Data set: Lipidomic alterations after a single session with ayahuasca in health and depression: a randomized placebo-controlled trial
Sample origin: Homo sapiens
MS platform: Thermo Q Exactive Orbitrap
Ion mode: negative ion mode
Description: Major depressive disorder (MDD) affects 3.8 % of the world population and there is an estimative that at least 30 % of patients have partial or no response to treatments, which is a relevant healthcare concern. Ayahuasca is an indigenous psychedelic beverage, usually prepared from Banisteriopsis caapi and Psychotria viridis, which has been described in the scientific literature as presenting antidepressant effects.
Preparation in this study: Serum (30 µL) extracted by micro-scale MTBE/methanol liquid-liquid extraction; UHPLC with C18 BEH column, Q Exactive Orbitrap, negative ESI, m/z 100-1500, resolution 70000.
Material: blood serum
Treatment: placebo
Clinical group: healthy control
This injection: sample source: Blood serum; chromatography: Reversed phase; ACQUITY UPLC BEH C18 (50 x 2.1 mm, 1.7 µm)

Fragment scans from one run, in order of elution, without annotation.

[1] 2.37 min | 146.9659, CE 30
data:
  61.9883: 100

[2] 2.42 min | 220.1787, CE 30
data:
  59.0138: 20
  61.9881: 3
  123.9019: 4
  154.9476: 5
  172.9573: 7
  178.9855: 3
  220.1786: 100

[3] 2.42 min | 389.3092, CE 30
data:
  59.0138: 100
  61.9883: 9

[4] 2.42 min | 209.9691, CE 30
data:
  61.9883: 13
  96.9601: 11
  124.9913: 100
  154.9473: 5
  172.9581: 7

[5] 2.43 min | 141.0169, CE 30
data:
  59.0138: 100

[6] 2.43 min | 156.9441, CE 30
data:
  59.0138: 100
  115.9205: 5
  154.9473: 22
  156.9429: 5

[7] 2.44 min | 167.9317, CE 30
data:
  61.9883: 74
  76.9700: 5
  82.9541: 100
  84.9511: 9
  125.0970: 4
  149.0093: 4

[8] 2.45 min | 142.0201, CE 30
data:
  59.0138: 100

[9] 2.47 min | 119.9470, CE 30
data:
  59.0138: 9
  61.9883: 100
  93.0345: 4

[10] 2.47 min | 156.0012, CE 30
data:
  59.0138: 100

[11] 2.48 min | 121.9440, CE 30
data:
  61.9883: 100
  93.0345: 4

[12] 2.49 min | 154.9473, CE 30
data:
  59.0138: 100
  154.9473: 90

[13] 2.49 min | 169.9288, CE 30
data:
  61.9883: 100
  82.9541: 75
  84.9512: 78
  125.0971: 6

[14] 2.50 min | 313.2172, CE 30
data:
  61.9883: 100
  232.9245: 22
  254.9066: 16
  275.8800: 8
  276.8781: 9
  293.8914: 4
  294.8883: 5
  311.1686: 4

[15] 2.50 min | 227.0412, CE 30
data:
  59.0138: 100

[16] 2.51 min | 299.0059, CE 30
data:
  59.0138: 100
  82.9540: 4
  174.9922: 18
  217.0027: 75
  218.0062: 5
  232.9241: 5
  239.0595: 5
  297.1534: 13
  297.2433: 13

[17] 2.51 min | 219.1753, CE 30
data:
  59.0138: 10
  60.0170: 1
  61.9882: 1
  133.9918: 1
  154.9474: 2
  172.9581: 2
  174.9926: 3
  175.9956: 1
  178.9856: 1
  217.0027: 2
  219.1752: 100

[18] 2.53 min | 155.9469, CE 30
data:
  59.0138: 100
  155.9467: 5

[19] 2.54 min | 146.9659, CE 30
data:
  61.9883: 100

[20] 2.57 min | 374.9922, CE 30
data:
  59.0138: 42
  61.9883: 94
  82.9542: 16
  124.9911: 5
  174.9933: 4
  194.9395: 5
  217.0034: 14
  226.9870: 11
  232.9246: 9
  254.9073: 10
  255.9057: 5
  274.8806: 77
  275.8803: 19
  276.8773: 5
  279.2328: 8
  292.8918: 42
  293.8910: 11
  294.8886: 6
  314.8735: 100
  315.8725: 18
  316.8711: 7
  317.0345: 5
  332.8839: 16
  333.8859: 5
  372.8661: 16

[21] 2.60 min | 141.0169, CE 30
data:
  59.0138: 100

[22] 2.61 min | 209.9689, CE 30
data:
  61.9882: 11
  96.9601: 11
  124.9913: 100
  154.9473: 5
  172.9579: 6

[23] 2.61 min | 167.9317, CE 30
data:
  61.9883: 73
  82.9541: 100
  84.9511: 9

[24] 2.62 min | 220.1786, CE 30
data:
  59.0138: 20
  61.9882: 4
  123.9018: 3
  154.9472: 5
  172.9579: 4
  178.9856: 3
  220.1785: 100

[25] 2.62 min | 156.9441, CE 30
data:
  59.0138: 100
  100.9338: 4
  154.9473: 21
  156.9431: 6

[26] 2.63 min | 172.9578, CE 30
data:
  154.9473: 100
  155.9468: 10
  172.9577: 13

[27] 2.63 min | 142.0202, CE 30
data:
  59.0138: 100

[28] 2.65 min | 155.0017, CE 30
data:
  59.0138: 100

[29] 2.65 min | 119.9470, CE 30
data:
  59.0138: 9
  61.9883: 100

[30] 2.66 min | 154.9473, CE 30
data:
  59.0138: 100
  154.9472: 86

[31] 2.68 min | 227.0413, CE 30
data:
  59.0138: 100

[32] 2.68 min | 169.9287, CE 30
data:
  61.9883: 100
  82.9541: 72
  84.9512: 72
  125.0970: 6

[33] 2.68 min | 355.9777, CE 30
data:
  59.0137: 8
  61.9883: 100

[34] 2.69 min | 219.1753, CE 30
data:
  59.0138: 10
  60.0171: 1
  61.9882: 1
  154.9470: 1
  172.9578: 2
  174.9922: 3
  175.9960: 1
  178.9852: 1
  217.0032: 2
  219.1752: 100

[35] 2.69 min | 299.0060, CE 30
data:
  59.0138: 100
  61.9883: 5
  82.9539: 4
  174.9924: 20
  217.0029: 80
  218.0063: 6
  232.9238: 6
  239.0596: 5
  297.1521: 11
  297.2442: 11

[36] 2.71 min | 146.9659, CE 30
data:
  61.9883: 100

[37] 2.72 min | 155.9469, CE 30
data:
  59.0138: 100
  155.9467: 4

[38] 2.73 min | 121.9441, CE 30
data:
  61.9883: 100
  93.0346: 5

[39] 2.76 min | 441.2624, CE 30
data:
  59.0137: 41
  61.9883: 68
  64.9988: 7
  79.0290: 7
  82.9540: 13
  112.9856: 24
  136.1091: 8
  176.1690: 8
  194.9391: 9
  254.1937: 8
  274.8810: 25
  276.9416: 14
  292.8911: 61
  370.8686: 100

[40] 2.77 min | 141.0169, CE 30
data:
  59.0138: 100
